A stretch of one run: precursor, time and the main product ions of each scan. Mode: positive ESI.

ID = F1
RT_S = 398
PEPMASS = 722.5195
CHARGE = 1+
m/z (Th)	Abund
59.0613	100
551.3243	31
60.0576	30
116.1428	19
704.7678	16
663.4683	15
499.6949	11
177.1212	11
417.0411	9
197.1989	9
516.0532	8
195.8300	8
430.0970	8
432.1397	7
717.5828	7
210.9275	7
59.0902	7
323.9627	6
334.3943	6
482.8613	6
485.1992	6
662.6437	6
705.1028	6
370.8705	6
380.2012	6
157.8669	6
560.3239	6
538.1008	6

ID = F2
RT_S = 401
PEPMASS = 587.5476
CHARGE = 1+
m/z (Th)	Abund
587.5431	100
368.0151	11
256.8417	8
297.3408	7
383.2072	5
550.2797	5
582.1640	5
249.1446	4
253.1973	4
268.7178	4
407.6694	4
541.5830	4
363.8918	4
123.0836	4
139.8974	4
355.7636	4
457.8970	4
460.2579	3
318.2290	3
246.8566	3
293.0392	3
48.8992	3
132.1142	3
418.0699	3
437.1925	3
134.9151	3
561.2932	3
459.3372	3

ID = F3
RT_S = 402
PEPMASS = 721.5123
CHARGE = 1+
m/z (Th)	Abund
59.0597	100
261.8643	12
59.0891	12
157.1186	7
579.5436	6
60.0644	6
551.3817	5
712.6103	5
103.0575	5
287.3154	5
131.0532	5
280.7230	4
136.8233	4
478.0760	4
157.1914	4
532.2663	4
672.4519	4
45.0228	4
282.9795	4
362.9847	4
651.5398	4
695.7072	4
684.1051	4
322.8774	4
433.5251	4
394.6595	4
451.2841	4
627.2562	4

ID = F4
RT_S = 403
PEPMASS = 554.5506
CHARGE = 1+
m/z (Th)	Abund
270.2776	100
554.5445	63
85.1007	49
311.3055	26
537.3818	25
372.3347	16
311.3425	14
545.6012	13
283.2641	11
417.1547	10
59.9135	10
305.3089	10
283.3133	9
434.6931	9
512.1326	9
218.0410	9
315.6626	9
545.2582	8
282.8254	8
162.8494	8
80.9491	8
357.3054	8
150.8953	8
352.7903	7
437.5173	7
170.8922	7

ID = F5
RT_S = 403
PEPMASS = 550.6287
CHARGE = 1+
m/z (Th)	Abund
550.6323	100
278.8873	26
247.8868	10
521.0234	10
393.6791	9
91.1209	8
259.0058	8
357.8835	8
288.0931	7
306.9774	7
113.1537	7
226.2508	7
302.7249	7
392.0492	7
209.9328	6
132.0352	6
323.3011	6
294.1812	6
426.5099	6
538.3402	6

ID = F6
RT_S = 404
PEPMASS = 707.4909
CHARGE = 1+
m/z (Th)	Abund
45.0458	100
591.3920	23
45.0613	18
551.3108	13
648.1007	10
663.4584	8
194.1690	7
664.4404	7
408.1582	7
650.6760	7
134.0289	7
695.5959	6
660.3823	6
343.3388	6
610.0414	6
294.9794	6
260.1252	6
592.0178	6
278.2741	6
186.9623	6
374.3656	6
566.9510	5
215.0811	5
154.0574	5

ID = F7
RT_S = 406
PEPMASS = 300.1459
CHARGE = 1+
m/z (Th)	Abund
106.0654	100
93.0555	46
66.0451	43
300.1452	39
45.0319	36
43.0149	34
108.9799	31
294.8413	24
132.0208	23
93.0826	14
190.2433	14
165.0323	13
80.0524	11
224.0577	10
45.0537	9
93.9554	9
248.2847	9
232.7595	9
274.3384	8
196.1111	8
283.1583	8
120.8571	8
87.9587	8
275.9775	8
84.9032	8
66.0711	8

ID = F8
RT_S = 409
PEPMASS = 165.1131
m/z (Th)	Abund
42.0331	100
42.0567	35
156.8798	14
65.9258	13
83.9376	12

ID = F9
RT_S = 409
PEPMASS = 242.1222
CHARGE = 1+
m/z (Th)	Abund
106.0658	100
213.9241	17
106.1002	13
69.0678	10
200.1093	9
106.1286	7
121.1543	7
78.9857	6
107.9839	5
73.0293	5
93.0522	5

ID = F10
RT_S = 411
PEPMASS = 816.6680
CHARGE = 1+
m/z (Th)	Abund
184.0713	100
185.0781	39
95.0849	11
125.0050	9
497.3501	7
184.1528	6
187.0822	6
196.8797	4
729.7682	4
295.2455	3
186.0959	3
187.1750	3
185.1373	3
125.0428	2
184.1970	2
86.0926	2
210.9408	2

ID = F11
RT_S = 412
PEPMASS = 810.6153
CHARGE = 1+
m/z (Th)	Abund
184.0724	100
810.6086	21
44.0481	13
184.1651	7
265.2757	7
335.6665	7
524.3945	6
44.0617	5
146.9760	5
563.7819	5
750.6251	5
195.0109	4
627.5879	4
565.9662	4
232.9349	4
344.8767	4
589.0724	4
307.9452	3
745.4460	3
750.5266	3
185.1871	3
303.1246	3
536.5714	3
274.2570	3
743.1541	3
745.5656	3
258.7377	3
779.6354	3

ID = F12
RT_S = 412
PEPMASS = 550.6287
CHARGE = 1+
m/z (Th)	Abund
550.6231	100
269.1047	15
150.0602	13
45.0323	10
98.9018	7
310.3052	6
176.0097	6
408.8925	6
141.0686	5
206.0397	5
407.9140	5
185.9892	5
377.0033	5
484.4016	5
50.0133	4
150.9156	4
249.1272	4
358.2274	4
519.6337	4
372.9081	4
340.1677	4
375.3878	4
377.2264	4
421.9075	4

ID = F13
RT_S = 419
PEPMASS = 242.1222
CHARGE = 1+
m/z (Th)	Abund
106.0627	100
93.0620	61
179.1720	30
66.0442	23
120.0756	20
78.0297	18
166.0571	16
148.8902	11
150.0454	10
93.1067	9
174.8266	9
63.9596	8
120.1435	8
137.0720	8
174.0755	8

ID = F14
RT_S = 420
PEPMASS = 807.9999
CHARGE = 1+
m/z (Th)	Abund
807.9972	100
184.0657	56
642.8445	27
523.9583	19
298.9592	15
266.8045	13
524.0014	12
245.2782	12
370.7040	9
517.1674	9
340.7792	8
565.2163	8
51.0392	8
236.2962	8
350.3109	8
184.1550	8
338.2906	8
366.0996	8
258.8951	8
500.3463	8
364.1774	8
731.2849	8
192.8035	8
240.8030	8
337.0781	8
706.6419	7
669.8154	7
122.9949	7

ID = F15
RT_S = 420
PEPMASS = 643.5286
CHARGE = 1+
m/z (Th)	Abund
643.5291	100
90.9751	24
118.0330	15
122.9822	9
335.3088	7
414.7999	7
217.2235	7
191.8636	7
336.8647	6
589.2681	6
366.9268	6
587.8621	6
181.9926	6
265.2088	6
293.1185	5
161.1389	5
185.0664	5
58.0676	5
407.6947	5
405.7467	5
505.0728	5
163.2018	5
501.8507	5
126.8982	5
194.7785	5
393.2919	5
372.2562	4

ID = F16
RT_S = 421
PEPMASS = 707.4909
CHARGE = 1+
m/z (Th)	Abund
45.0445	100
599.3225	14
551.3181	9
45.0721	8
495.2612	8
288.9341	6
663.4291	5
293.2773	5
540.9547	5
301.8654	4
287.8804	4
545.1824	4
287.7993	4
223.9193	4
520.4849	4
301.7159	4
158.9655	3
468.3893	3
497.6001	3
667.2452	3
256.9572	3
397.1966	3
684.5107	3
359.7188	3
374.8424	3
483.2253	3
609.4034	3

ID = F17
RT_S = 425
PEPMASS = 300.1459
m/z (Th)	Abund
106.0625	100
93.0555	53
282.1186	48
66.0433	38
106.0943	15
282.1613	10
145.0860	10
118.9937	9
106.1311	8
93.0831	8
45.0298	7
280.8582	7
171.1199	7
232.1288	6
282.2278	5
165.8978	5
262.8746	5
288.9726	5
229.9098	5
225.1885	5

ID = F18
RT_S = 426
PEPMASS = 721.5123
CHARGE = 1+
m/z (Th)	Abund
59.0618	100
413.2481	22
469.8230	12
122.0056	10
171.0801	9
290.9126	8
609.3828	7
579.5297	7
692.3220	6
86.9908	6
244.1833	6
478.1391	6
387.9107	6
44.0141	6
587.7473	5
260.0608	5
301.8561	5
557.0649	5
472.9410	5
647.2230	5
486.4800	5
246.1052	5
546.9253	5
552.1575	5
706.3380	5
586.7916	5

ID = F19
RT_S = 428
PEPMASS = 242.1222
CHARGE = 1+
m/z (Th)	Abund
106.0660	100
157.8165	19
93.0668	16
220.2092	16
108.0557	15
106.1472	13
162.1465	12
239.9300	12
173.9009	12

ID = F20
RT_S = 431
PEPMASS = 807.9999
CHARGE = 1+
m/z (Th)	Abund
807.9965	100
420.3255	26
485.2599	15
221.9897	12
361.1870	11
408.8605	10
171.8770	10
761.4755	9
779.1225	9
545.5202	8
403.1719	7
632.4897	7
588.5535	7
269.9189	7
378.0412	6
792.0987	6
449.9795	6
349.3036	6
186.0439	6
460.6838	6
608.0999	6
514.2531	6
347.2668	6
401.9963	6
526.4541	5
220.8741	5
339.2639	5
462.7404	5

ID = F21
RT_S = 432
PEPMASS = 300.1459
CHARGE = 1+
m/z (Th)	Abund
106.0661	100
45.0331	64
282.1407	46
93.0559	34
65.0416	22
106.1000	20
282.1772	20
96.0780	19
245.7207	14
86.9746	13
266.0694	13
42.0071	11
113.9065	10
68.0889	10
260.1345	10
259.0147	9

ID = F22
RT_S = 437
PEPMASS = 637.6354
m/z (Th)	Abund
327.3359	100
310.3107	75
309.3307	52
579.4533	31
89.0564	28
593.6019	27
507.7614	27
73.0633	21
44.0538	17
401.1330	16
327.7989	15
344.8950	14
420.0367	14
563.7415	13
432.7976	13
214.9014	13
339.6984	12
287.6857	12
274.1791	12
406.2577	11
521.9281	11
284.9933	11
328.8922	11
71.9238	11
358.7932	11
594.5925	11
132.0088	11

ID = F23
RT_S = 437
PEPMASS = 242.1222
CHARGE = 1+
m/z (Th)	Abund
106.0668	100
143.0745	16
51.0246	15
93.0546	14
150.0368	11
78.0449	9
242.1241	9
119.0648	7
154.0182	6
120.0718	6
120.0922	5
160.0913	5
234.9822	5
93.0834	4
106.1297	4
138.0423	4
231.2811	3
158.0191	3

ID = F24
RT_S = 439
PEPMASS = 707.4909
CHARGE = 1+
m/z (Th)	Abund
45.0451	100
132.8772	69
663.4511	11
607.4026	11
132.9789	10
132.9279	8
551.3396	6
495.2499	5
335.2875	4
444.7321	4
133.1192	3
255.7447	3
459.1898	3
213.2331	3
65.9354	3
329.0134	3
531.4313	3
550.0109	3
180.0217	3
148.8202	3

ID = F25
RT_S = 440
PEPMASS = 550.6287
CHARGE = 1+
m/z (Th)	Abund
550.6292	100
328.0355	21
136.0722	19
298.3593	8
97.0948	6
57.0707	5
136.1474	5
75.9628	4
233.9222	4
275.1785	4
265.0401	4
149.0176	4
273.1793	4
417.4240	4
486.8825	4
506.5449	4
436.5323	4
372.0671	3
241.2753	3
187.8190	3

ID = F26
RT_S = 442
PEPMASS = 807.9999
m/z (Th)	Abund
808.0062	100
675.9869	19
496.4096	15
792.5556	10
654.6091	10
534.8810	7
676.0684	7
425.2764	7
144.1462	6
337.1585	6
613.2386	6
547.3065	6
406.8948	5
270.9267	5
489.3323	5
291.9689	5
797.9169	5
345.3339	5
487.0985	5
125.9878	5
497.4852	5
319.7171	5
607.3994	5
418.7519	5
286.1583	5
227.2891	5
754.8329	5
802.5440	5

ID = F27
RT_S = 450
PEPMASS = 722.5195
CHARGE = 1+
m/z (Th)	Abund
59.0592	100
599.7834	15
230.1568	12
369.3410	11
663.4410	8
607.3863	8
499.4766	8
224.9913	7
551.3801	7
593.6807	7
160.0470	7
551.2993	7
498.3045	6
632.8333	6
369.3827	6
165.1221	6
172.8586	6
520.3941	5
553.2618	5
579.9121	5
669.5358	5
496.3582	5
212.2502	5
334.9668	5
86.0507	5
439.7668	5
651.4968	5
490.9749	5

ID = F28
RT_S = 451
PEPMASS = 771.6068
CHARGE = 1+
m/z (Th)	Abund
771.6107	100
242.9465	14
642.2928	14
171.9449	12
622.5331	8
224.1344	8
405.9914	6
716.7005	6
458.2279	6
210.1214	6
229.9200	6
660.8986	6
464.8682	6
83.9217	6
157.8956	5
486.8951	5
396.2430	5
611.4470	5
68.0604	5
532.2795	5
265.2553	5
507.1783	5
642.8897	5
739.7115	5
294.7920	5
655.6669	5
527.9021	5
369.4047	5

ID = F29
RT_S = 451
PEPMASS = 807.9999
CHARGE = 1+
m/z (Th)	Abund
184.0678	100
416.8376	99
675.9810	69
416.8738	61
681.5854	57
402.9297	43
643.2980	39
429.4088	35
328.1627	33
562.8002	30
563.8227	30
61.9716	30
428.0054	30
668.7928	28
314.3268	28
393.8839	28
164.1124	28
695.1465	28
653.7538	26

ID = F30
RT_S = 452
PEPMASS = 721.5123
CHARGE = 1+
m/z (Th)	Abund
59.0629	100
252.1903	16
450.2567	15
60.0582	11
648.4216	11
130.0490	11
454.6565	8
508.9521	7
561.5062	7
707.9578	7
367.8255	6
407.8912	6
342.1579	6
310.6714	5
629.8631	5
581.4848	5
714.0825	5
185.1745	5
635.7421	5
622.0591	5
563.7678	5
129.8268	5
386.6556	5
450.1621	5
119.0768	5
299.7538	5
455.7488	5
52.0121	5

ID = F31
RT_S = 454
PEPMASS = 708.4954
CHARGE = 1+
m/z (Th)	Abund
45.0452	100
390.2556	37
645.6050	31
607.3804	29
295.2469	27
551.7925	24
517.8806	21
369.3573	20
270.1042	19
450.4303	18
137.1277	17
407.1028	15
141.1570	15
139.9247	15
608.5958	15
234.0664	14
186.2113	14
422.9231	14
636.6152	14
44.9997	13
373.2429	13
92.0879	13
108.9230	12
364.7141	12
397.0136	12
479.9616	12
304.8169	12
313.1263	12

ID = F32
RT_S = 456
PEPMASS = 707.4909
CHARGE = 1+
m/z (Th)	Abund
45.0446	100
414.7926	33
621.6874	18
336.8587	15
134.8683	13
178.1890	12
198.9470	11
644.0839	10
185.1211	10
704.5725	10
437.8774	9
663.4414	8
510.2750	8
445.3613	8
440.1839	8
525.2664	8
346.0904	8
397.0712	8
497.1517	8
521.8883	8
160.2067	7
471.9413	7
607.3809	7
534.9202	7
592.2274	7
383.3381	7
193.9852	7
154.8786	7

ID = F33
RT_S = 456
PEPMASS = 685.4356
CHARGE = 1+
m/z (Th)	Abund
685.4412	100
588.6392	5
297.9137	5
675.6742	4
368.3739	4
141.9293	4
374.9094	4
102.8890	4
411.6820	3
299.3168	3
535.0397	3
427.8748	3
423.7762	3
678.2621	3
308.9313	3
596.0922	3
368.0345	3
515.2695	3
602.4053	3
676.6440	3
508.0714	3
340.2593	3
633.6752	3
643.2542	3
227.0807	3
310.9448	3
613.0534	3

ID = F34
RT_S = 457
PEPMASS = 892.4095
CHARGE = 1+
m/z (Th)	Abund
892.3975	100
372.7711	40
229.1614	40
56.9286	28
489.5733	26
264.7872	26
484.1995	21
710.0364	19
504.1959	17
636.2295	17
374.1092	17
829.8980	17
510.2490	16
409.2968	15
818.7820	15
298.0260	15
876.1090	15
311.1577	15
385.4370	15
73.9252	14
298.2442	14
719.2495	14
848.9358	14
757.7861	14
112.0373	14
193.8878	14
230.2931	14
563.0320	14

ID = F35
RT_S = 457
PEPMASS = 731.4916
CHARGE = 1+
m/z (Th)	Abund
69.0431	100
57.0702	10
556.9542	10
559.3580	7
466.7639	6
219.8526	6
402.8052	5
72.9260	5
714.4205	5
260.1905	5
69.0905	5
330.8115	4
437.1446	4
41.0303	4
225.0338	4
148.0225	4
307.0073	4
226.9321	4
473.7780	4
324.0967	4
666.6404	4
681.9133	4
277.8626	4
689.2980	4
434.6581	4
498.7529	4
200.9103	4
421.2447	4

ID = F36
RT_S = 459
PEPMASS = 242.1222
m/z (Th)	Abund
106.0623	100
168.0433	47
93.0564	30
93.0826	28
92.0619	24
132.0392	23
198.0974	21
174.0473	19
218.9183	19
196.0755	18
232.2406	17
48.0516	16
106.1065	15
221.1438	14
133.0704	14
87.0124	14
184.8866	13
189.2389	13
168.0893	13
58.0644	12

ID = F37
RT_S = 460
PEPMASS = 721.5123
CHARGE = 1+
m/z (Th)	Abund
59.0586	100
379.4502	31
221.8336	19
569.7162	19
254.8216	14
283.8319	13
172.0659	11
415.2667	10
443.4488	10
482.1310	10
551.3480	9
652.9207	9
689.8118	9
60.0340	9
573.5493	9
343.9933	9
331.1776	9
617.0036	9
590.4681	9
296.2843	9
371.9354	9
54.0409	9
545.4930	9
223.8737	8
81.0167	8
273.0951	8
49.0322	8
436.8091	8

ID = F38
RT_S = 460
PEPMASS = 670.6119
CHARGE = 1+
m/z (Th)	Abund
670.6055	100
578.3831	17
258.0089	10
135.1292	7
513.8955	7
544.0062	6
97.0487	6
85.9233	6
104.8851	6
302.7753	6
135.1002	6
497.3832	6
247.7519	5
220.9859	5
278.8502	5
648.3491	5
446.0896	5
279.7381	4
477.3988	4

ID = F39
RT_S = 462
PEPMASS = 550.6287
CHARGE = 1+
m/z (Th)	Abund
550.6252	100
73.0243	17
367.2304	15
164.9225	13
509.3780	10
346.6658	6
225.9571	6
499.2178	6
343.9032	6
337.9282	6
520.5767	6
222.2337	6
111.0312	6
288.7188	5
164.9819	5
333.8267	5
463.1854	5
493.5037	5
334.0049	5
205.0427	5
471.1808	5
439.9350	5
534.9996	5

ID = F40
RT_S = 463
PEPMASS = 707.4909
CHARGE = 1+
m/z (Th)	Abund
45.0469	100
663.4395	39
556.7943	22
60.0542	20
270.1420	10
434.9886	10
495.2538	9
270.0098	8
122.0725	7
271.7399	7
663.5422	7
646.6675	6
303.7950	6
627.3434	6
461.1358	6
428.4068	6
662.3315	6
379.3378	6
203.9922	5
93.0666	5
157.2043	5
691.4036	5
439.9232	5
229.1195	5
683.9103	5
149.8097	5
532.8364	5

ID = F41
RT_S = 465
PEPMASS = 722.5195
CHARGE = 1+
m/z (Th)	Abund
59.0582	100
60.0842	37
663.4290	30
59.0808	24
60.0550	21
551.3170	20
607.4329	18
89.0570	16
607.5013	11
529.1967	11
316.9191	10
335.8030	10
473.2033	10
482.8987	10
417.0145	9
416.9089	9
607.1940	9
278.9745	9
394.2848	9
486.8829	9
271.1345	8
455.0996	8
495.2332	8
197.2499	8
553.5728	8
611.0786	8
348.8424	8
646.0837	8

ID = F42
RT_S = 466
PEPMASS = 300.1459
m/z (Th)	Abund
106.0659	100
93.0553	18
45.0371	14
118.9960	8
157.0238	7
42.0355	6
108.0732	5
236.0945	4
106.1269	3
220.8925	3
289.8135	3
177.1627	3
119.0229	3
201.9539	3
297.3703	2

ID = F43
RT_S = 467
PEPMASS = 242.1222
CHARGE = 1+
m/z (Th)	Abund
106.0627	100
80.0544	40
178.0625	32
79.9239	12
152.0437	10
93.0538	9
150.0280	9
239.2633	8

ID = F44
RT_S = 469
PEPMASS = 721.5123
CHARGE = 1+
m/z (Th)	Abund
59.0598	100
42.0347	16
364.8470	11
459.4868	9
451.1255	9
277.2977	7
365.9657	7
206.1132	7
647.1988	6
80.0009	6
383.8724	6
598.1388	6
386.9606	6
613.6079	6
630.3969	5
105.9828	5
503.8091	5
636.9211	5
689.7641	5
410.3485	5
538.7528	5
289.9304	5
328.2147	5
547.5881	5
600.2920	5
306.8259	5
384.4000	5
613.7217	5

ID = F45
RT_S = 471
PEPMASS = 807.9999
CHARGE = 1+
m/z (Th)	Abund
808.0039	100
311.3039	16
127.0927	14
611.6655	9
606.2899	6
155.1723	5
570.1006	4
161.9052	4
126.0908	4
537.9670	4
747.9519	4
311.3706	4
598.8435	4
218.7532	4
391.7890	4
185.9189	4
593.8220	4
385.3806	4
731.6572	4
767.9557	4
300.2614	4
150.9204	4
691.3237	4
194.8258	4
252.0096	4
494.6830	4
344.9589	3
608.4115	3

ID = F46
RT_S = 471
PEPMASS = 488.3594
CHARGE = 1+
m/z (Th)	Abund
89.0562	100
45.0316	26
381.7695	20
432.4258	19
383.8778	16
57.0723	16
165.0859	15
233.1762	14
180.1810	13
121.0709	12
203.8056	11
232.1394	11
432.6891	11
464.4475	11
251.9458	11
427.9107	11
182.2095	11
195.9264	11
149.9717	11
282.7479	11

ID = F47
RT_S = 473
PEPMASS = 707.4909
m/z (Th)	Abund
45.0449	100
351.1700	10
697.4516	10
663.4323	9
349.9156	7
124.9830	7
454.4240	6
42.9215	6
97.0893	5
616.0864	4
653.1748	4
671.7524	4
407.3232	4
285.7790	4
53.0148	4
299.2567	4
47.9379	4
649.3069	4
468.1433	4
285.3224	4
636.8313	4
428.1244	4
347.7166	4
547.6555	4
684.0482	4
479.1191	4
419.1865	4
553.7482	4

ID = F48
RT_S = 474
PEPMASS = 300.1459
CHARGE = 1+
m/z (Th)	Abund
106.0658	100
93.0572	47
45.0339	39
57.0680	29
180.0309	23
93.0948	13
217.8934	12
268.2036	10
282.1350	10
67.0451	9
109.0071	9
269.9911	9
180.0708	9
133.0825	9
150.0473	7
113.1477	7
208.0555	7

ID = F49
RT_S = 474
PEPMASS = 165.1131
m/z (Th)	Abund
80.9060	100
67.0325	74
66.0388	48
84.0599	48
153.1616	43
107.0815	31
51.9623	23

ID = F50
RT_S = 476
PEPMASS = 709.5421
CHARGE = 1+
m/z (Th)	Abund
709.5410	100
341.2112	30
45.0455	21
177.1700	19
677.6625	19
120.1637	12
664.4324	12
495.2685	12
606.8795	10
662.3317	9
385.1994	9
87.0494	9
409.3442	8
371.1940	8
612.5554	7
331.6793	7
81.0734	7
396.4875	7
466.1778	7
521.5121	7
129.9984	7
657.8867	7
475.2545	7
130.0986	7
618.2122	7
339.8498	7

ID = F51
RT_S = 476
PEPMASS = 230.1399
m/z (Th)	Abund
95.0577	100
106.0647	95
87.0225	84
116.0458	56
66.0365	53
107.0617	50
152.0318	35
116.0686	32
107.0839	31
78.0347	28
189.0994	27
87.9417	25
80.0680	21
68.9354	21
195.7897	21
122.1013	20
173.0693	19
65.0524	19

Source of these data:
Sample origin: Rattus norvegicus
This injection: method: lipidomics CSH MS/MS positive; material: plasma; treatment: control diet (Amioca starch, no resistant starch); group: pooled sample per diet group
Title: Metabolomics Workbench ST000343 - GNPS - Modification of metabolites by gut microbiota in response to diet
